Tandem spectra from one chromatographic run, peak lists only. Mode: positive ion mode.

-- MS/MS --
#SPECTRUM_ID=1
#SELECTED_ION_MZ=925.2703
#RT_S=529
Peak	MZ	rel_int
1	149.0444	21
2	207.0362	7
3	223.0665	22
4	225.0439	8
5	229.9228	6
6	266.9973	11
7	268.0016	8
8	281.0511	10
9	282.0543	6
10	284.0345	6
11	285.0132	11
12	286.0092	10
13	299.0607	16
14	300.0573	8
15	341.0203	12
16	342.0144	11
17	355.0688	51
18	356.0654	12
19	357.0676	9
20	359.0271	15
21	360.0267	9
22	361.0197	6
23	371.1031	6
24	373.1038	7
25	374.0993	6
26	416.0421	6
27	429.0901	10
28	430.0952	8
29	451.9473	6
30	477.0037	7
31	565.9639	7
32	677.9769	11
33	789.9742	8
34	789.9988	6
35	922.0098	100
36	923.0138	34

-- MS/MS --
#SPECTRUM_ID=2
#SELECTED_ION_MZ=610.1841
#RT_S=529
Peak	MZ	rel_int
1	99.9061	29
2	118.1254	29
3	129.1662	25
4	133.0884	24
5	147.0657	50
6	149.0446	60
7	150.0424	46
8	207.0428	25
9	221.0822	34
10	222.0868	25
11	239.0944	60
12	250.1779	27
13	265.0201	28
14	266.9974	45
15	268.9934	28
16	269.1679	27
17	273.0973	26
18	281.0570	46
19	282.0466	42
20	282.2857	25
21	283.2598	30
22	285.0099	43
23	295.1067	26
24	299.0634	76
25	300.0541	40
26	313.2098	45
27	324.3498	28
28	326.9645	25
29	341.0215	38
30	355.0651	100
31	415.0541	25
32	420.2442	25
33	582.1724	25
34	606.4408	30
35	607.4039	44
36	608.6337	25

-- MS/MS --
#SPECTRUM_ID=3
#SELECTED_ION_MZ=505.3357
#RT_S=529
Peak	MZ	rel_int
1	108.0758	14
2	120.0018	18
3	129.9772	16
4	133.0884	13
5	135.0496	17
6	163.1207	20
7	163.1436	14
8	171.0700	17
9	184.8886	29
10	185.8948	14
11	187.0973	13
12	189.0954	15
13	195.1060	14
14	203.1266	15
15	209.1531	16
16	210.1214	17
17	240.0943	19
18	253.0952	14
19	274.0750	12
20	276.1713	12
21	284.2269	16
22	285.0226	13
23	296.1367	15
24	329.2450	13
25	361.1278	15
26	392.2400	13
27	408.4309	15
28	419.3552	12
29	427.3488	15
30	465.3823	14
31	467.3144	13
32	467.3414	35
33	485.3730	13
34	501.1977	12
35	503.3308	20
36	505.3338	100

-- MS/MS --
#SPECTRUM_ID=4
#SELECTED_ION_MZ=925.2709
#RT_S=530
Peak	MZ	rel_int
1	149.0462	8
2	167.0548	10
3	175.9857	9
4	207.0315	9
5	209.0300	8
6	223.0632	43
7	224.0896	8
8	225.0499	18
9	247.9373	8
10	250.9687	7
11	266.9984	15
12	268.0020	11
13	281.0511	25
14	283.0506	11
15	285.0071	20
16	299.0610	12
17	341.0176	13
18	341.9284	8
19	355.0698	53
20	356.0710	18
21	357.0724	12
22	359.0281	21
23	371.0967	15
24	372.0930	11
25	415.0398	9
26	429.0894	20
27	431.0958	8
28	433.9402	10
29	448.1283	8
30	453.9505	9
31	545.9393	7
32	677.9721	10
33	789.9902	25
34	790.9767	12
35	922.0087	100
36	923.0173	44

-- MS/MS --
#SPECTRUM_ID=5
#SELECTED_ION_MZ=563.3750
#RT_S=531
Peak	MZ	rel_int
1	122.0957	7
2	130.1566	8
3	158.9671	17
4	160.0367	8
5	171.1584	10
6	175.1286	7
7	213.1179	10
8	243.9339	8
9	250.2912	9
10	255.9433	7
11	265.1049	7
12	280.1213	7
13	282.2859	10
14	301.1790	8
15	310.3102	14
16	311.3176	10
17	320.2086	9
18	320.9677	8
19	359.1335	8
20	368.2809	8
21	377.1800	6
22	390.2479	8
23	481.2687	8
24	487.4404	8
25	497.3641	6
26	524.0245	9
27	529.8679	9
28	533.3463	7
29	547.1177	10
30	557.0034	8
31	560.3717	7
32	561.2106	7
33	561.3071	7
34	561.4017	13
35	563.3742	100

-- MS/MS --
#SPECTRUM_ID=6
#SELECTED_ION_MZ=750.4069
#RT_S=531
Peak	MZ	rel_int
1	132.9851	8
2	145.0992	9
3	189.0461	9
4	197.1240	8
5	205.1655	8
6	219.1689	8
7	244.9389	8
8	246.8240	10
9	302.8531	9
10	310.0302	8
11	312.1540	8
12	347.1208	9
13	387.2043	11
14	488.1833	11
15	518.9477	8
16	539.4263	8
17	616.6387	8
18	637.3651	9
19	653.2993	9
20	666.9854	8
21	675.7522	8
22	677.3208	8
23	693.3460	23
24	694.3483	16
25	695.3234	17
26	697.3625	12
27	703.4673	9
28	709.3820	100
29	710.3720	43
30	711.3808	55
31	712.3852	14
32	715.7250	8
33	733.2262	9
34	746.5276	8
35	747.1694	12
36	747.5482	8

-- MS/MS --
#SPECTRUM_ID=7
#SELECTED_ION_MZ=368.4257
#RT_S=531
Peak	MZ	rel_int
1	112.1229	23
2	117.0570	17
3	148.0146	13
4	150.0872	16
5	158.9734	19
6	162.1308	17
7	181.0916	12
8	189.0762	18
9	196.1053	16
10	211.1294	12
11	227.1696	16
12	227.2686	13
13	250.1559	16
14	250.9561	12
15	251.1201	22
16	255.0653	12
17	257.1994	25
18	267.8438	11
19	268.2055	13
20	271.0913	13
21	272.1968	17
22	279.1228	20
23	282.2773	20
24	284.2988	35
25	310.1633	13
26	310.3071	15
27	324.2314	11
28	337.8940	11
29	339.2197	13
30	348.2490	12
31	354.2806	21
32	355.3015	18
33	365.1860	15
34	366.2822	40
35	366.3203	14
36	368.4222	100

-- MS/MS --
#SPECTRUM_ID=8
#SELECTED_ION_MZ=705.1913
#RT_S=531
Peak	MZ	rel_int
1	138.1409	68
2	144.0438	65
3	158.9630	52
4	168.0584	59
5	220.9285	53
6	226.9572	53
7	227.1996	46
8	231.1920	48
9	243.9494	55
10	253.8810	43
11	266.9937	52
12	267.9949	53
13	268.9785	49
14	282.0685	77
15	283.0616	46
16	286.0068	55
17	300.0609	43
18	301.0592	65
19	326.9824	49
20	360.0227	49
21	371.3735	53
22	378.0618	47
23	401.2986	43
24	417.3319	48
25	481.3909	52
26	494.7885	51
27	537.3804	53
28	585.2545	47
29	598.8967	55
30	621.3825	45
31	643.5857	57
32	646.3809	45
33	688.7068	46
34	703.5127	57
35	703.5486	47
36	705.1939	100

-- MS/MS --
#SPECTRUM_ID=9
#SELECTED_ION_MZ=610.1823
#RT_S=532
Peak	MZ	rel_int
1	147.0635	21
2	149.0465	46
3	149.0666	22
4	150.0507	22
5	167.0548	38
6	207.0371	34
7	221.0822	56
8	222.0838	22
9	223.0800	29
10	225.0435	52
11	239.0943	61
12	240.0906	23
13	261.1501	23
14	266.9945	53
15	267.0627	21
16	267.9956	56
17	268.9928	35
18	281.0525	73
19	282.0525	60
20	285.0073	100
21	286.0107	37
22	287.0119	25
23	299.0638	29
24	321.7241	21
25	326.9695	33
26	341.0220	27
27	355.0706	80
28	356.0692	63
29	357.0675	32
30	400.9851	39
31	415.0314	28
32	418.9980	42
33	420.9829	22
34	589.3593	25
35	607.3932	34
36	608.3685	24

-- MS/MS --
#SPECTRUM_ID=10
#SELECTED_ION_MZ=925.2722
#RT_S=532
Peak	MZ	rel_int
1	167.0624	5
2	207.0268	6
3	247.9353	6
4	266.9960	12
5	268.0008	6
6	281.0476	13
7	282.0539	6
8	283.0536	9
9	285.0076	13
10	286.0134	7
11	297.0757	6
12	299.0614	16
13	300.0584	9
14	301.0573	5
15	321.9276	5
16	341.0185	14
17	342.0162	6
18	355.0722	56
19	356.0752	17
20	357.0683	7
21	358.0656	10
22	359.0254	9
23	360.0252	7
24	361.0264	9
25	371.1006	9
26	372.1035	10
27	429.0856	16
28	431.0848	7
29	447.8945	5
30	454.9357	6
31	677.9766	6
32	790.0004	7
33	790.9937	7
34	922.0096	100
35	923.0112	37
36	923.1196	6

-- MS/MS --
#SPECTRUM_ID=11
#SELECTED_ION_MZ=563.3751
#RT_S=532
Peak	MZ	rel_int
1	101.0613	13
2	158.9634	11
3	159.0965	10
4	168.0791	10
5	201.1684	12
6	209.0264	10
7	226.9475	11
8	227.9593	9
9	276.1746	10
10	282.2673	16
11	288.9574	10
12	295.2537	9
13	305.2373	9
14	306.9993	13
15	310.3094	9
16	312.3279	12
17	314.1086	15
18	323.2037	11
19	357.1297	10
20	357.2012	9
21	362.7256	11
22	383.3237	12
23	391.2748	10
24	416.0806	11
25	479.4584	9
26	530.6242	14
27	551.8391	9
28	552.9945	11
29	560.3199	10
30	560.4224	9
31	561.3458	12
32	561.3928	15
33	561.4095	31
34	561.4842	10
35	561.5786	12
36	563.3734	100

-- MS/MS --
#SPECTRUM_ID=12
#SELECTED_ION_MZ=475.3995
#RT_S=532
Peak	MZ	rel_int
1	105.9838	31
2	106.9861	29
3	107.9662	25
4	118.9965	37
5	121.0102	69
6	121.0440	27
7	122.0160	29
8	122.9982	24
9	123.0109	57
10	132.0869	24
11	132.9916	36
12	135.0056	25
13	136.0738	26
14	137.0077	100
15	139.0101	38
16	155.0218	27
17	156.0191	33
18	171.0138	43
19	172.0110	34
20	181.0916	37
21	212.0616	25
22	221.1031	41
23	226.1316	31
24	228.1456	28
25	251.0475	32
26	273.9762	31
27	293.8907	31
28	294.1945	25
29	303.1787	34
30	341.3455	34
31	343.1165	30
32	344.1828	27
33	370.2391	29
34	371.2777	28
35	391.2984	33
36	473.3434	72

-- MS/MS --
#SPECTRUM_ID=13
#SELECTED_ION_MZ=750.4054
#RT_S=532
Peak	MZ	rel_int
1	130.1588	13
2	185.1341	6
3	273.1927	7
4	305.1851	7
5	335.0618	6
6	370.1319	6
7	371.1473	6
8	399.3195	7
9	403.1747	6
10	429.2104	6
11	449.1210	6
12	471.3409	7
13	491.5179	7
14	506.1936	6
15	519.2425	6
16	521.2217	7
17	553.3035	7
18	559.4058	6
19	603.3661	6
20	617.2913	6
21	653.3094	8
22	654.3447	6
23	655.3225	7
24	663.4127	6
25	665.4238	6
26	668.0396	7
27	693.3610	17
28	694.3286	10
29	695.3402	6
30	707.2786	6
31	709.3777	100
32	710.3798	38
33	711.3776	28
34	712.3798	23
35	725.7274	7
36	747.4252	8

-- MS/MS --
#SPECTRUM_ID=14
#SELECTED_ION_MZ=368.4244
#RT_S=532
Peak	MZ	rel_int
1	109.0962	7
2	132.0663	8
3	132.1189	10
4	158.0939	8
5	169.0300	7
6	197.1072	9
7	198.1284	7
8	199.1270	7
9	209.0984	7
10	211.1294	10
11	221.1074	6
12	232.1099	10
13	234.2160	7
14	241.1041	8
15	243.9152	7
16	259.1149	7
17	262.1836	7
18	267.0171	8
19	268.1338	9
20	268.2740	10
21	268.9785	10
22	269.2141	7
23	276.2044	9
24	284.2993	9
25	285.0125	7
26	299.1067	6
27	303.0194	8
28	324.3246	7
29	334.1472	7
30	335.2141	8
31	350.2613	7
32	354.2793	16
33	357.1598	7
34	360.3830	8
35	366.3394	6
36	368.4250	100

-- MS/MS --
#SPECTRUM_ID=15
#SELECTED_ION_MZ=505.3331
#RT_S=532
Peak	MZ	rel_int
1	97.1031	15
2	123.1001	13
3	130.9935	12
4	133.0838	15
5	134.9987	13
6	168.9937	11
7	186.9040	18
8	190.1505	9
9	199.0905	12
10	231.1830	11
11	244.8985	10
12	258.2314	12
13	262.1546	11
14	275.9729	10
15	282.2807	9
16	284.2067	12
17	293.3109	12
18	294.0920	11
19	341.2168	12
20	341.2646	15
21	355.2148	14
22	381.1951	9
23	424.2562	18
24	454.3835	9
25	463.3116	15
26	466.3316	14
27	467.3360	21
28	470.0568	13
29	479.3016	9
30	486.3397	14
31	490.3934	11
32	503.2666	12
33	503.3232	14
34	503.3699	12
35	503.4259	15
36	505.3285	100

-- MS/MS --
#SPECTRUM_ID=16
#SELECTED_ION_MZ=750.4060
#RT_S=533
Peak	MZ	rel_int
1	130.1635	9
2	134.9988	8
3	147.1153	8
4	152.1205	8
5	158.9686	8
6	294.8915	9
7	315.0610	9
8	331.1310	7
9	345.1265	8
10	350.1163	9
11	361.1924	11
12	368.1934	9
13	387.2149	8
14	431.0973	9
15	437.1975	8
16	487.1685	8
17	493.3734	9
18	521.2313	14
19	562.3009	9
20	565.3964	9
21	593.3867	8
22	616.4119	10
23	626.1451	7
24	653.3134	9
25	654.3209	8
26	655.3266	8
27	693.3467	29
28	693.4144	8
29	694.3513	11
30	695.3537	17
31	709.3773	100
32	710.3755	37
33	711.2228	10
34	711.3756	61
35	712.3870	40
36	713.3923	11

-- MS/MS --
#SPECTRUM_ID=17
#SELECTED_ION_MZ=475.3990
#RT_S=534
Peak	MZ	rel_int
1	104.9840	26
2	118.0130	28
3	118.9983	48
4	119.9473	28
5	121.0122	100
6	121.8688	30
7	122.0117	33
8	123.0052	28
9	137.0080	74
10	137.9984	36
11	138.9868	24
12	139.0078	23
13	140.0259	31
14	153.0038	84
15	155.0163	55
16	171.0167	38
17	171.1039	36
18	184.0797	33
19	184.8893	31
20	186.8824	36
21	191.1180	29
22	205.0985	26
23	206.1146	26
24	222.0840	33
25	239.0945	28
26	249.0775	27
27	258.1261	26
28	278.1895	24
29	390.2404	30
30	392.2955	26
31	426.2348	26
32	429.2397	33
33	457.3074	24
34	473.1432	25
35	473.2817	39
36	473.3480	68

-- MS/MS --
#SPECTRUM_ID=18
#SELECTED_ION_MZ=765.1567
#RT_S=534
Peak	MZ	rel_int
1	147.0646	16
2	150.1264	16
3	158.9611	14
4	176.8953	18
5	208.1011	15
6	225.0467	36
7	226.0463	14
8	228.9974	18
9	268.0167	14
10	268.9818	15
11	273.1600	15
12	275.1108	15
13	282.0540	15
14	283.0503	15
15	286.0083	16
16	299.0665	19
17	301.2207	15
18	313.9855	19
19	338.8536	16
20	355.0748	18
21	356.0806	15
22	357.0748	25
23	359.0395	16
24	362.9117	16
25	415.2572	16
26	418.2354	20
27	430.1391	15
28	459.8817	15
29	695.5458	17
30	728.5081	16
31	761.5577	16
32	761.9547	17
33	762.1785	15
34	762.4313	18
35	763.5076	19
36	765.1568	100

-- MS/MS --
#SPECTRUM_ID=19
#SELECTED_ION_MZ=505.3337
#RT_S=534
Peak	MZ	rel_int
1	158.9711	11
2	164.1010	13
3	171.0206	14
4	175.9489	11
5	184.8895	16
6	204.1919	14
7	215.0926	14
8	236.9932	16
9	254.1065	12
10	254.2493	16
11	271.0359	19
12	282.2742	13
13	285.3287	12
14	301.2069	18
15	318.0366	17
16	318.1040	13
17	324.1242	13
18	325.1319	17
19	345.2399	13
20	349.1785	12
21	357.9731	13
22	384.7242	13
23	401.3273	16
24	430.2093	14
25	447.4148	12
26	460.1336	14
27	463.2675	14
28	465.2993	18
29	465.3741	14
30	467.3305	32
31	468.3413	19
32	502.3356	13
33	503.3195	16
34	503.4131	15
35	503.4436	12
36	505.3319	100

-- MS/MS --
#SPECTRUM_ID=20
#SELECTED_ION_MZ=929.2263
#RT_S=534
Peak	MZ	rel_int
1	116.9237	8
2	149.0471	6
3	150.0436	7
4	151.0473	8
5	174.1295	6
6	209.0119	6
7	223.0632	9
8	225.0466	9
9	226.0619	7
10	243.9404	10
11	267.0032	15
12	281.0513	20
13	285.0114	8
14	287.0056	7
15	299.0642	21
16	300.0622	10
17	342.0214	16
18	343.0215	10
19	346.9804	7
20	355.0711	31
21	356.0687	26
22	357.0661	15
23	358.0706	6
24	359.0279	6
25	359.0588	8
26	360.0220	15
27	361.0201	7
28	373.1044	9
29	429.0930	14
30	432.0855	10
31	446.1277	6
32	448.1285	6
33	560.8956	6
34	644.4048	6
35	926.6282	7
36	929.2272	100

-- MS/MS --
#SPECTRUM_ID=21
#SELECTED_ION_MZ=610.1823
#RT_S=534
Peak	MZ	rel_int
1	147.0647	26
2	149.0438	35
3	174.0953	16
4	175.1052	15
5	207.0374	22
6	208.8742	17
7	221.0825	41
8	222.0838	22
9	223.0883	22
10	244.1332	15
11	250.9848	16
12	251.9664	15
13	266.9997	40
14	268.0049	35
15	268.9952	15
16	281.0496	47
17	282.0504	25
18	283.2648	25
19	285.0125	34
20	287.0056	15
21	289.0153	15
22	299.0641	48
23	300.0648	38
24	326.9685	15
25	327.9770	18
26	329.1855	15
27	355.0658	100
28	356.0743	53
29	357.0647	26
30	400.9815	54
31	402.9775	26
32	412.3020	17
33	455.3646	16
34	525.3565	15
35	607.3745	15
36	607.4097	16

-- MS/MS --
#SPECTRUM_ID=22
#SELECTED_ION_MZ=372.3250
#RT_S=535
Peak	MZ	rel_int
1	108.0822	12
2	113.0015	11
3	128.0513	10
4	128.9538	9
5	178.2055	10
6	185.1398	11
7	198.1343	8
8	200.1368	8
9	202.1523	7
10	228.1399	8
11	230.1568	14
12	230.9654	9
13	232.1698	9
14	244.1698	8
15	245.1797	8
16	258.1942	8
17	281.0685	8
18	285.0169	8
19	311.3040	9
20	324.3280	8
21	329.2758	8
22	330.7763	7
23	342.2854	8
24	343.2828	9
25	354.2811	8
26	355.2908	9
27	356.2932	36
28	357.2489	10
29	357.2995	15
30	359.3075	7
31	369.4167	12
32	370.2090	7
33	370.3200	15
34	370.3507	8
35	370.4196	8
36	372.3240	100

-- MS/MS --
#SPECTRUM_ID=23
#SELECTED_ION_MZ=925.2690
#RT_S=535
Peak	MZ	rel_int
1	149.0458	14
2	221.0887	11
3	223.0641	33
4	225.0415	23
5	226.0435	10
6	266.9987	17
7	281.0519	29
8	282.0525	11
9	285.0102	17
10	286.0092	18
11	299.0645	27
12	301.0537	9
13	319.9274	11
14	341.0197	19
15	341.9392	10
16	342.0107	12
17	344.9731	10
18	355.0696	80
19	356.0747	24
20	357.0694	22
21	358.0800	11
22	359.0332	34
23	360.0271	21
24	361.0291	15
25	371.1059	35
26	372.1004	11
27	373.1054	14
28	429.0870	35
29	430.0925	11
30	453.9540	13
31	565.9624	10
32	677.9770	20
33	789.9929	16
34	790.9828	10
35	922.0112	100
36	923.0040	53

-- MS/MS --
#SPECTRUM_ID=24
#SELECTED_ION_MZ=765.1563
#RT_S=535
Peak	MZ	rel_int
1	154.8898	12
2	207.0328	10
3	208.0323	11
4	211.0458	10
5	223.0517	12
6	223.9090	10
7	225.0457	19
8	242.8568	13
9	247.9482	12
10	267.1573	11
11	268.0103	14
12	282.0403	11
13	284.0360	10
14	284.2440	12
15	284.8147	12
16	287.0068	18
17	297.0763	13
18	299.0500	19
19	300.0693	12
20	355.0753	11
21	356.0784	17
22	359.0232	11
23	371.1018	14
24	375.0884	19
25	474.0053	11
26	498.4129	11
27	552.3262	12
28	659.4824	10
29	660.9553	12
30	677.4513	11
31	677.5186	10
32	688.3422	12
33	763.0693	13
34	763.1902	11
35	763.4858	11
36	765.1536	100

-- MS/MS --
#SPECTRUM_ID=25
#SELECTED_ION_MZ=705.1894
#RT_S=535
Peak	MZ	rel_int
1	111.1138	25
2	133.0886	22
3	148.0608	22
4	148.9315	22
5	158.9687	39
6	224.0251	30
7	225.0481	36
8	226.0435	22
9	226.8371	23
10	226.9543	27
11	227.0380	30
12	258.1454	21
13	282.0470	49
14	285.0163	24
15	287.0013	21
16	354.8808	23
17	356.0754	22
18	383.1343	24
19	395.3132	23
20	439.2062	41
21	579.9922	21
22	589.3084	33
23	590.3224	29
24	601.3013	36
25	602.2973	21
26	608.8996	23
27	629.3380	39
28	630.3256	25
29	644.3558	66
30	645.3766	100
31	646.3686	36
32	647.3832	37
33	660.4590	23
34	701.4251	26
35	703.2308	22
36	705.1901	81

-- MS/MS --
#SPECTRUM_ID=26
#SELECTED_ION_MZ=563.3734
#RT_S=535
Peak	MZ	rel_int
1	97.0150	6
2	123.0516	8
3	158.9661	16
4	184.8880	9
5	218.9660	7
6	226.9509	8
7	270.7740	6
8	281.3021	6
9	282.2880	10
10	302.9574	10
11	310.3075	6
12	310.3321	5
13	313.2173	7
14	331.2181	9
15	365.4148	6
16	372.8983	8
17	409.3168	8
18	418.9890	6
19	468.2985	7
20	475.3930	6
21	497.4447	7
22	506.5774	6
23	510.1045	7
24	515.3141	6
25	517.2180	6
26	520.3504	6
27	522.7139	6
28	541.1156	8
29	560.1144	7
30	560.3918	6
31	560.5045	8
32	560.5893	5
33	561.3783	19
34	561.4803	7
35	561.8623	8
36	563.3762	100

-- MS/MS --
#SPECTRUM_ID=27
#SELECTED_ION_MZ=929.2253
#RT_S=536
Peak	MZ	rel_int
1	103.0903	4
2	151.0472	5
3	221.0845	6
4	223.0653	5
5	226.9488	7
6	227.0399	7
7	266.9964	9
8	267.9968	10
9	268.9914	8
10	281.0512	10
11	282.0513	7
12	283.0476	8
13	285.0113	6
14	287.0108	4
15	299.0609	11
16	300.0587	11
17	301.0598	5
18	327.9659	4
19	341.0181	7
20	342.0189	7
21	344.0208	5
22	345.9725	5
23	355.0692	10
24	356.0676	11
25	357.0655	13
26	358.0717	6
27	359.0280	7
28	359.0620	6
29	360.0312	6
30	361.0242	8
31	371.0972	7
32	372.1035	6
33	373.0925	4
34	430.0849	5
35	591.5359	5
36	929.2263	100

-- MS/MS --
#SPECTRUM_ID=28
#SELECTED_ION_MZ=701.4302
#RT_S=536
Peak	MZ	rel_int
1	147.0694	12
2	149.0473	13
3	150.0435	20
4	169.8099	12
5	207.0372	24
6	223.0649	17
7	225.0466	23
8	226.9513	18
9	227.0390	12
10	228.1519	16
11	268.0121	12
12	268.9940	11
13	281.0517	30
14	285.0113	38
15	299.0587	28
16	341.0178	24
17	355.0680	29
18	356.0667	14
19	357.0614	24
20	359.0340	23
21	360.0208	16
22	383.1371	19
23	439.1992	33
24	440.2146	15
25	589.3018	59
26	601.3079	13
27	629.3445	13
28	630.3426	15
29	643.3615	12
30	644.3584	52
31	645.3627	100
32	646.3709	30
33	647.3902	18
34	699.4048	15
35	699.4905	11
36	701.4327	26

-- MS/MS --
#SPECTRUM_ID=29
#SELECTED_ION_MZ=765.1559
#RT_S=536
Peak	MZ	rel_int
1	149.0480	23
2	171.1013	25
3	177.1151	22
4	199.0092	21
5	207.0315	29
6	219.1779	24
7	221.0559	21
8	223.0655	25
9	225.0433	22
10	226.9560	37
11	227.0499	22
12	232.8914	21
13	254.1381	25
14	269.0071	41
15	281.0521	25
16	285.0122	20
17	287.0054	21
18	299.0656	22
19	300.2336	21
20	324.9991	21
21	326.9899	22
22	355.0661	22
23	357.0739	28
24	358.0747	24
25	361.0334	21
26	374.1097	29
27	385.1849	21
28	398.8824	22
29	438.3009	27
30	513.2871	25
31	543.3166	21
32	625.3036	23
33	730.5077	24
34	761.4861	33
35	763.5279	45
36	765.1522	100

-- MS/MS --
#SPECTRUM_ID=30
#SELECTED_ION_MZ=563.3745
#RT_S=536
Peak	MZ	rel_int
1	97.1071	11
2	112.0830	15
3	122.0926	13
4	158.9642	29
5	175.1340	13
6	183.0684	16
7	185.1153	15
8	199.9200	14
9	214.1129	12
10	226.9521	13
11	252.1558	12
12	263.1482	12
13	265.1667	14
14	288.2340	11
15	289.1741	12
16	300.1335	12
17	304.1674	11
18	310.3178	16
19	327.3282	13
20	401.1274	12
21	404.3987	11
22	423.2977	11
23	433.2114	18
24	441.3034	16
25	445.7029	13
26	463.3582	12
27	481.2647	11
28	482.3787	13
29	491.2888	12
30	497.2846	14
31	499.2705	14
32	515.3453	12
33	522.3997	12
34	561.3501	32
35	561.4036	14
36	563.3726	100

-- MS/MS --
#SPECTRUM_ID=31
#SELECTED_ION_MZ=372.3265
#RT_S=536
Peak	MZ	rel_int
1	115.0438	26
2	117.0550	26
3	149.0456	28
4	150.0459	32
5	150.0898	39
6	151.9707	36
7	165.1070	28
8	186.1267	34
9	226.1211	27
10	229.0004	31
11	230.1584	23
12	231.8584	30
13	244.1330	25
14	245.1853	37
15	245.7372	26
16	246.1195	24
17	246.1844	30
18	250.9640	24
19	261.2082	28
20	265.1700	27
21	272.2036	23
22	281.0516	31
23	281.9933	32
24	287.0121	24
25	298.1679	28
26	300.0887	35
27	308.2352	26
28	325.3113	28
29	333.1804	23
30	355.1843	28
31	356.2904	51
32	357.2859	28
33	370.2470	30
34	370.3024	23
35	370.4309	42
36	372.3246	100

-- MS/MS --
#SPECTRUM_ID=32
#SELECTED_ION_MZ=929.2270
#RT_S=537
Peak	MZ	rel_int
1	108.9757	4
2	147.0631	9
3	168.0558	4
4	214.1535	4
5	225.0493	6
6	226.0475	7
7	239.0948	5
8	253.8791	4
9	265.9724	4
10	267.0036	11
11	268.0012	7
12	268.9934	4
13	279.9547	4
14	281.0507	9
15	283.0362	5
16	285.0105	15
17	286.0043	7
18	287.0141	11
19	299.0579	8
20	301.0604	5
21	340.0376	6
22	341.0128	6
23	342.0215	4
24	343.0154	4
25	344.0174	6
26	355.0690	12
27	356.0689	14
28	357.0693	5
29	359.0198	5
30	360.0414	5
31	371.0908	8
32	417.0392	5
33	429.0838	5
34	431.0800	7
35	432.0891	4
36	929.2216	100

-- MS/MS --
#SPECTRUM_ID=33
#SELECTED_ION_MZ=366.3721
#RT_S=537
Peak	MZ	rel_int
1	95.0838	52
2	106.0412	38
3	107.0870	46
4	111.0801	65
5	114.0957	49
6	135.0750	35
7	136.1133	59
8	149.1159	52
9	158.8756	55
10	158.9709	39
11	159.0939	35
12	159.1240	32
13	160.1097	45
14	163.1435	65
15	166.1596	34
16	166.9893	42
17	172.1180	52
18	177.1599	41
19	185.0989	33
20	190.1587	31
21	218.0125	100
22	251.1421	84
23	266.1884	39
24	281.1849	39
25	290.2105	29
26	290.2885	59
27	294.1808	59
28	298.0921	46
29	306.1664	52
30	308.3223	47
31	312.2207	47
32	324.3259	41
33	324.3640	49
34	362.4186	38
35	363.2526	32
36	364.2244	58

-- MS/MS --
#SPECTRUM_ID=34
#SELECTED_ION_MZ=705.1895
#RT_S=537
Peak	MZ	rel_int
1	135.0033	31
2	144.9601	26
3	149.0479	31
4	158.9621	27
5	198.9557	24
6	208.0291	24
7	208.2157	26
8	225.0418	25
9	226.9529	54
10	227.0526	36
11	265.9650	42
12	267.0008	42
13	269.9652	27
14	287.0067	26
15	300.0609	46
16	342.0261	30
17	343.0200	27
18	355.0742	33
19	356.0684	27
20	357.0699	52
21	358.0594	51
22	382.8016	30
23	400.8043	26
24	431.0885	24
25	589.6008	26
26	608.8495	24
27	620.4049	30
28	645.3431	47
29	645.3976	42
30	646.3960	36
31	662.4449	27
32	691.5785	24
33	701.3923	31
34	701.4016	31
35	702.4390	40
36	705.1906	100

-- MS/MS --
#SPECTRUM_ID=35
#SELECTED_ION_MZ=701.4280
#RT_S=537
Peak	MZ	rel_int
1	149.0430	37
2	207.0322	18
3	223.0619	20
4	225.0422	30
5	226.1239	14
6	226.9523	44
7	265.0142	17
8	266.9980	30
9	281.0508	52
10	283.0494	18
11	285.0107	17
12	299.0629	38
13	300.0603	31
14	303.1094	17
15	310.1002	14
16	341.0244	29
17	355.0706	100
18	357.0657	19
19	359.0246	14
20	360.0317	15
21	371.1007	16
22	429.0829	17
23	439.2010	14
24	525.3420	15
25	583.3878	15
26	589.3113	41
27	590.3108	15
28	630.3321	15
29	644.3514	19
30	645.3680	43
31	646.3622	15
32	647.3623	16
33	681.7203	14
34	698.8875	16
35	698.9615	25
36	699.4692	22

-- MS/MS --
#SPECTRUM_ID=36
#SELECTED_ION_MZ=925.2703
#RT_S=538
Peak	MZ	rel_int
1	147.0638	14
2	149.0446	7
3	155.9813	7
4	158.9626	7
5	207.0370	10
6	223.0625	14
7	225.0415	7
8	267.0001	23
9	281.0509	20
10	282.0493	9
11	283.0477	8
12	285.0089	10
13	286.0121	7
14	299.0599	20
15	300.0632	6
16	321.9383	6
17	341.0153	11
18	341.9350	8
19	355.0710	69
20	356.0702	23
21	357.0662	12
22	359.0257	21
23	360.0274	15
24	362.0267	11
25	371.1005	14
26	372.1001	9
27	373.0983	9
28	429.0866	18
29	430.0873	12
30	431.0781	12
31	677.9836	10
32	750.9879	7
33	789.9886	12
34	790.9890	6
35	922.0079	100
36	923.0193	54

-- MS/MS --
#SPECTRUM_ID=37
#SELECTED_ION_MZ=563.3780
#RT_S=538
Peak	MZ	rel_int
1	135.0125	15
2	135.0426	9
3	158.9621	8
4	184.8913	15
5	186.0967	8
6	197.1100	12
7	203.0727	9
8	222.9685	9
9	261.1854	9
10	282.2955	10
11	291.8028	8
12	292.8714	10
13	310.3123	7
14	311.3141	11
15	341.0954	9
16	357.1598	12
17	359.1599	9
18	366.3203	9
19	380.8376	11
20	385.7277	8
21	457.1665	10
22	473.3462	10
23	477.5079	22
24	477.6558	11
25	498.3721	7
26	498.7276	13
27	505.3231	8
28	516.8053	11
29	517.3439	10
30	519.2606	9
31	521.3716	8
32	542.4999	8
33	544.8017	13
34	561.3990	24
35	561.5360	9
36	563.3747	100

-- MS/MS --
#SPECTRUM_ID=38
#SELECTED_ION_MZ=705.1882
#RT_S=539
Peak	MZ	rel_int
1	120.1523	23
2	130.9936	17
3	147.0637	26
4	162.9810	19
5	202.1747	19
6	207.0396	21
7	226.9518	67
8	231.7978	17
9	252.8674	21
10	267.0034	30
11	268.0016	29
12	268.0394	21
13	268.9722	21
14	270.0014	18
15	284.0424	18
16	285.0134	17
17	299.0634	18
18	301.0687	22
19	302.0502	20
20	355.0697	33
21	356.0660	32
22	357.0666	27
23	358.0972	17
24	502.2812	17
25	545.8664	18
26	554.3764	19
27	585.5486	20
28	605.5200	19
29	621.4127	17
30	636.4463	17
31	645.3629	29
32	691.5968	24
33	701.4738	19
34	701.9985	33
35	703.5347	22
36	705.1914	100

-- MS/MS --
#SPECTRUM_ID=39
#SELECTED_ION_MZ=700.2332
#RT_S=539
Peak	MZ	rel_int
1	149.0440	42
2	158.9652	29
3	163.0242	19
4	168.9292	18
5	196.8140	20
6	207.0296	27
7	221.0882	18
8	223.0636	44
9	225.0421	61
10	226.9516	48
11	256.9092	19
12	265.0208	29
13	266.9988	54
14	267.9936	24
15	281.0490	51
16	281.0901	19
17	282.0348	19
18	285.0078	82
19	286.0107	37
20	287.0087	20
21	297.2441	22
22	299.0601	65
23	300.0568	25
24	311.2893	46
25	313.3156	20
26	343.0122	19
27	355.0677	100
28	356.0703	35
29	357.0574	22
30	359.0351	40
31	361.0262	32
32	362.9291	26
33	373.0791	25
34	429.1035	29
35	431.0889	27
36	447.3304	19

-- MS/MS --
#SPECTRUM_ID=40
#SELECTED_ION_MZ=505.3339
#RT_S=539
Peak	MZ	rel_int
1	129.9932	14
2	135.0034	15
3	137.1836	23
4	163.0344	16
5	173.1301	22
6	179.1898	16
7	184.8829	15
8	191.1812	15
9	220.1307	21
10	224.2186	17
11	251.1328	15
12	260.9991	16
13	274.1773	15
14	278.1463	17
15	282.2006	21
16	317.1214	21
17	319.1306	18
18	327.1977	19
19	371.1782	15
20	375.2114	14
21	418.3696	18
22	422.7901	20
23	434.2601	20
24	437.2215	17
25	445.3038	15
26	445.3626	15
27	459.1947	19
28	463.4267	16
29	464.3097	18
30	468.3369	16
31	491.3726	16
32	502.3712	15
33	503.3271	27
34	503.3822	31
35	503.8123	16
36	505.3376	100

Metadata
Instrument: maXis
Run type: standard
Extract: methanol
Dose: 10 µM
Title: NIH Pharmacologically Active Library
